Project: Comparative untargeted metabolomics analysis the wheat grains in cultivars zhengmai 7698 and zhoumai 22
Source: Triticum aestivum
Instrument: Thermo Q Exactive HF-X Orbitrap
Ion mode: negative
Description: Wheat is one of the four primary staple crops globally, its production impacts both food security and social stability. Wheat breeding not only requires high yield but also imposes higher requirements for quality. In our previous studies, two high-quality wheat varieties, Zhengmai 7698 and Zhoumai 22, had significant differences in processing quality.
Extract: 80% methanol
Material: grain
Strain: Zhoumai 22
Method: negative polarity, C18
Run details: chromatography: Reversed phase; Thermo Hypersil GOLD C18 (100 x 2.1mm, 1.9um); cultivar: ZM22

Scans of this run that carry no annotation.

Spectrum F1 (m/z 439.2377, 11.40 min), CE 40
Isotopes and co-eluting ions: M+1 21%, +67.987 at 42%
76.8990  0.02
99.9258  0.02
110.9753  0.02
118.9665  0.06
138.9296  0.03
146.9610  0.11
160.9646  0.02
160.9782  0.09
166.9236  0.11
174.9575  0.09
234.9123  0.05
300.9891  0.06
309.2839  0.03
315.6632  0.03
379.0076  0.03
409.2261  0.11
439.2382  1.00

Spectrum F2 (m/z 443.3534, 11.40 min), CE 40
76.9230  0.03
81.0334  0.18
102.9557  0.50
112.9855  0.12
113.9159  0.04
123.0442  0.78
146.9616  0.08
170.9448  0.06
174.9577  0.12
176.9615  0.05
180.9746  0.04
197.9142  0.04
238.9330  0.20
300.9671  0.07
301.0079  0.17
306.9222  0.12
443.3549  1.00

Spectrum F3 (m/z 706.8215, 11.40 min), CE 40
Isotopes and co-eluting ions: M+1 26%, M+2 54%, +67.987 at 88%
57.7757  0.11
58.3825  0.10
62.5584  0.16
62.5615  0.22
63.3874  0.11
97.8236  0.11
109.5493  0.11
216.4134  0.12
300.9973  1.00
310.8540  0.10

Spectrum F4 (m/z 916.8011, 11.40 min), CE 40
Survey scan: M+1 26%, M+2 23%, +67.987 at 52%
69.9770  0.05
81.1059  0.05
141.9174  0.06
214.0199  1.00
225.8069  0.06
300.9788  0.18
514.1112  0.06
606.6173  0.07
673.7651  0.06
748.8365  0.07
803.8888  0.06

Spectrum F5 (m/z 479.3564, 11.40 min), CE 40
142.1205  0.05
206.8984  0.08
300.9967  0.17
337.1919  0.06
351.2043  0.07
479.3567  1.00

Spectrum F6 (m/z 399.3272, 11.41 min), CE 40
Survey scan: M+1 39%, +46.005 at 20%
78.9584  0.06
92.9283  0.06
104.9838  0.03
125.0252  0.03
132.9800  0.04
148.9192  0.04
163.2119  0.03
194.9257  0.07
262.9408  0.08
262.9977  0.11
300.9631  0.06
301.0050  0.13
330.9803  0.15
358.9919  0.03
399.3272  1.00

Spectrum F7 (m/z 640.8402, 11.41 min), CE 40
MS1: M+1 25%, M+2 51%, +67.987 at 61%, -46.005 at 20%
94.9141  0.15
150.8830  0.16
196.9193  0.16
208.1941  0.15
221.9809  0.14
269.1545  0.15
274.2961  0.15
300.9906  1.00

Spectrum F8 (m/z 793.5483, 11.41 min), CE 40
59.9577  0.13
78.9589  0.16
88.9890  0.15
300.9871  1.00
407.4894  0.15
452.7105  0.16
629.6639  0.15
693.9478  0.16
710.9957  0.15
711.1203  0.24
750.0211  0.15

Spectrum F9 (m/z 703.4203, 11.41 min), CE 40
78.9579  0.67
143.0362  0.14
150.1570  0.14
255.2362  0.23
300.9619  0.25
301.0045  1.00
451.5217  0.15
621.9089  0.16

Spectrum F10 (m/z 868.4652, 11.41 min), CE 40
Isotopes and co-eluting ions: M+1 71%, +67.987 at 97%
221.7477  0.42
264.2429  0.23
300.9771  1.00
301.0367  0.27
796.0370  0.34

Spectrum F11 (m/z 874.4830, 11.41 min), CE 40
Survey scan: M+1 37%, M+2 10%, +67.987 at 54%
168.7928  0.17
279.2359  0.25
300.9957  1.00
673.5974  0.20

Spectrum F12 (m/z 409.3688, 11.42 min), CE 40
78.9581  0.08
99.9252  0.09
107.8442  0.04
115.9209  0.05
116.9284  0.14
120.9614  0.05
130.9838  0.09
146.9602  0.04
148.9572  0.09
152.9946  0.23
158.9791  0.16
213.8278  0.48
213.8540  0.22
261.9923  0.04
272.9622  0.11
278.9180  0.13
300.9803  0.18
363.3636  0.29
365.3477  0.16
409.3722  1.00

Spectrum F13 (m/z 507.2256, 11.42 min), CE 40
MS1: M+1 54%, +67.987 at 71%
104.9344  0.07
110.9755  0.08
118.9660  0.10
138.9292  0.11
146.9604  0.46
166.9239  0.30
174.9554  0.57
178.9502  0.07
181.9266  0.07
234.9140  0.13
242.9451  0.10
279.2360  0.14
301.0017  0.33
304.9176  0.13
313.7322  0.07
439.2378  1.00
501.4971  0.08

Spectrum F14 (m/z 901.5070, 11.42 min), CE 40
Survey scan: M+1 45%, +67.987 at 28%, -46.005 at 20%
78.9585  0.31
104.0106  0.18
241.0133  0.18
241.0420  0.18
255.2348  0.30
300.9655  0.40
301.0073  1.00
710.4454  0.36
751.4141  0.19
833.5201  0.22
864.7294  0.19

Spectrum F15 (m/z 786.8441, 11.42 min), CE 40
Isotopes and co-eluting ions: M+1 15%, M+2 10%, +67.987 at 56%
54.7294  0.12
62.3819  0.21
68.8107  0.10
74.1367  0.12
100.7705  0.14
101.8155  0.14
105.7882  0.13
107.2352  0.14
118.8461  0.13
119.1735  0.12
205.7367  0.15
217.6316  1.00
301.0039  0.22
526.1246  0.13

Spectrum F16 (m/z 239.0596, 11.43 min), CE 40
74.9896  0.05
91.0209  0.07
93.0008  0.02
102.9556  0.15
149.0104  0.03
190.9935  0.01
206.9992  0.01
218.9885  0.01
222.9931  0.03
223.0049  0.04
223.0280  1.00
239.0583  0.03

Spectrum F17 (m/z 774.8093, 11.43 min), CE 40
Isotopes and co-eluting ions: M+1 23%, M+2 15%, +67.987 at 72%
60.0201  0.22
76.9550  0.23
80.0144  0.26
212.8452  0.25
271.0375  0.27
300.9727  1.00
301.0151  0.64
710.3536  0.44

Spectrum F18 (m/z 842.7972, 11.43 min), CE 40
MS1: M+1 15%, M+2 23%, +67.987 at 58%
134.0674  0.09
152.8390  0.12
180.0520  0.10
216.2420  1.00
300.9828  0.22
304.2061  0.10
541.9224  0.11
578.3237  0.12
586.6973  0.12

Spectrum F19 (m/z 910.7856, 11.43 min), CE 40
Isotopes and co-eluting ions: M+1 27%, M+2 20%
64.0972  0.10
79.1034  0.11
86.9576  0.10
89.9196  0.12
129.8338  0.12
130.8546  0.12
214.0527  1.00
214.0789  0.77
300.9726  0.23
301.0124  0.22
491.9121  0.11
574.4168  0.14

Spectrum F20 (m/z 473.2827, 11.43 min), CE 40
67.0427  0.18
118.9684  0.15
123.0450  0.30
132.9790  0.20
200.8831  0.35
205.1618  0.23
213.9630  0.24
213.9984  0.20
214.0306  0.71
214.0695  1.00
214.1071  0.22
221.7502  0.38
268.8715  0.34
300.9973  0.41

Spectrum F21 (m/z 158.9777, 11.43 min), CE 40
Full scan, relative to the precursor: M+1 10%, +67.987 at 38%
70.9977  0.05
86.9926  0.12
102.9876  0.31
114.9876  0.10
130.9587  0.01
130.9826  1.00
144.9985  0.02
158.9775  0.08

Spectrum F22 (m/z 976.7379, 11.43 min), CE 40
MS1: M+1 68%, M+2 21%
78.9579  0.16
96.9691  0.04
172.0311  0.03
207.9440  0.03
255.2330  0.40
279.2332  1.00
300.9959  0.20
317.7965  0.03
535.7675  0.03
710.6242  0.07
710.7486  0.04
976.7393  0.71

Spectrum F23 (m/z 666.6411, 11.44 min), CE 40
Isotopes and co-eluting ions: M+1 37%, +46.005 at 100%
53.9165  0.06
255.2342  0.08
267.2366  0.24
275.1922  0.06
300.9769  0.20
366.3776  0.14
367.3614  0.12
392.3949  0.08
408.3886  0.17
410.4038  0.19
422.4016  0.12
666.6416  1.00

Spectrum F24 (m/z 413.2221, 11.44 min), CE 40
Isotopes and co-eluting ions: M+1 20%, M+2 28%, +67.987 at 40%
64.0591  0.05
118.9667  0.09
139.0350  0.05
144.8572  0.06
146.9611  0.12
159.1786  0.07
160.9772  0.11
300.9808  0.45
338.0776  0.06
381.2026  0.07
383.2140  0.14
385.2325  0.07
413.2222  1.00

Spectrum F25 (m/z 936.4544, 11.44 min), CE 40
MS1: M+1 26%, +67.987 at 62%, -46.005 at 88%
85.0867  0.18
221.2467  0.18
221.7547  0.25
300.9868  1.00
301.0470  0.23
385.1471  0.21
709.4617  0.21
717.8243  0.20
744.1853  0.18
772.9419  0.18

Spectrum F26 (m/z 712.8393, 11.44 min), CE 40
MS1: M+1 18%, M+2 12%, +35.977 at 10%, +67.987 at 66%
88.9212  0.29
92.8570  0.28
146.9617  0.37
173.1699  0.27
174.9563  0.48
267.8917  0.31
279.2347  0.47
281.2531  0.50
300.9711  1.00
301.0127  0.65
666.6517  0.84
711.1375  0.49

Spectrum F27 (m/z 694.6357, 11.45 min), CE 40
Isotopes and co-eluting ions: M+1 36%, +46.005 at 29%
78.9585  0.26
81.0352  0.11
149.1451  0.11
152.9962  0.14
301.0015  0.60
340.2044  0.12
351.3700  0.29
397.3741  0.13
546.3808  0.12
694.6361  1.00

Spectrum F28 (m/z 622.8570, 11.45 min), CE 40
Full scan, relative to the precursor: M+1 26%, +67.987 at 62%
115.0091  0.18
243.7572  0.16
244.9993  0.17
291.1017  0.18
300.9843  1.00
405.2224  0.21
428.3881  0.22

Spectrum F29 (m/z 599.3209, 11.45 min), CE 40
66.0785  0.06
78.9585  0.23
126.8865  0.06
127.9782  0.08
152.9950  0.39
217.0350  0.54
241.0157  0.17
259.1236  0.07
283.2633  0.41
300.9852  0.19
599.3212  1.00

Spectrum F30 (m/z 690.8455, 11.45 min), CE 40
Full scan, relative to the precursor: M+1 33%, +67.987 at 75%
146.9377  0.29
221.7512  0.76
300.9861  1.00
452.5496  0.46
463.3864  0.34

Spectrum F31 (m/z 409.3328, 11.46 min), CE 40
78.9587  0.37
99.9256  0.10
116.9287  0.19
120.9627  0.26
130.9840  0.18
133.1064  0.08
146.9621  0.17
148.9559  0.44
152.9948  0.50
158.9804  0.31
164.9274  0.15
174.9582  0.27
215.9140  1.00
222.9289  0.12
250.9244  0.26
254.8940  0.11
272.9634  0.28
278.9147  0.96
282.8901  0.26
300.9998  0.28
324.8963  0.12
363.3702  0.36
365.3416  0.75

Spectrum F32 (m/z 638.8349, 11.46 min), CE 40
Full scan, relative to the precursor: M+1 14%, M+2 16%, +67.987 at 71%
64.9185  0.17
146.9621  0.57
174.9559  1.00
300.9759  0.38
304.9196  0.45
401.3303  0.20
434.8795  0.72

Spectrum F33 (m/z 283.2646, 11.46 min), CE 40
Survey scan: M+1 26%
75.0105  0.01
146.9614  0.03
159.0061  0.02
166.9937  0.02
174.0684  0.01
214.9940  0.02
216.9916  0.03
242.9891  0.02
262.9956  0.02
263.1705  0.02
283.2643  1.00

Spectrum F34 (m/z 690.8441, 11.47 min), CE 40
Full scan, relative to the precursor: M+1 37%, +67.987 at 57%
124.1535  0.17
267.7927  0.15
294.0114  0.17
300.9969  1.00
665.5004  0.15

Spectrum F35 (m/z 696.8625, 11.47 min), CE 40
57.0318  0.10
69.0411  0.10
78.9580  1.00
82.0483  0.10
152.9948  0.79
270.9218  0.12
279.2336  0.95
280.2364  0.61
300.9730  0.25
301.0084  0.22
415.2323  0.25
416.2346  0.31

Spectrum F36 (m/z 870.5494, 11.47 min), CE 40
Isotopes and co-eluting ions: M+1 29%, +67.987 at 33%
103.0175  0.15
159.1458  0.16
185.9217  0.17
300.9727  1.00
301.0157  0.50
633.4929  0.18
649.9371  0.17
710.7842  0.43
797.3282  0.18
797.5084  0.18

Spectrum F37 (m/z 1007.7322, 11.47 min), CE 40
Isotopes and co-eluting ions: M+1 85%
93.0993  0.14
104.9751  0.15
155.0136  0.16
221.7407  0.35
221.7632  0.18
255.2370  0.25
261.0333  0.13
279.2325  1.00
300.9468  0.20
301.0091  0.54
456.0086  0.14
472.4391  0.14
490.7641  0.15
634.2764  0.17
743.2534  0.17
1007.7329  0.65

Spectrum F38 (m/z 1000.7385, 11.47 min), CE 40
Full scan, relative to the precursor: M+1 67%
78.9585  0.14
137.8333  0.06
137.9917  0.06
152.9967  0.05
279.2332  1.00
300.9662  0.10
301.0075  0.26
415.2282  0.06
710.7000  0.11
819.6583  0.07
1000.7402  0.77

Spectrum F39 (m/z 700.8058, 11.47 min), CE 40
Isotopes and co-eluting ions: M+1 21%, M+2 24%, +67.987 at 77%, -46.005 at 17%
91.1274  0.13
114.8438  0.12
144.1490  0.13
146.9610  0.16
174.9568  0.15
300.9889  1.00
396.7626  0.13
459.3845  0.14
666.6473  0.13

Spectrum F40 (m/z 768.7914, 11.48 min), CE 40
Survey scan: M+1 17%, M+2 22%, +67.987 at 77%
188.9797  0.20
265.8318  0.19
300.9818  1.00
350.4079  0.20
605.0391  0.26
745.0622  0.22
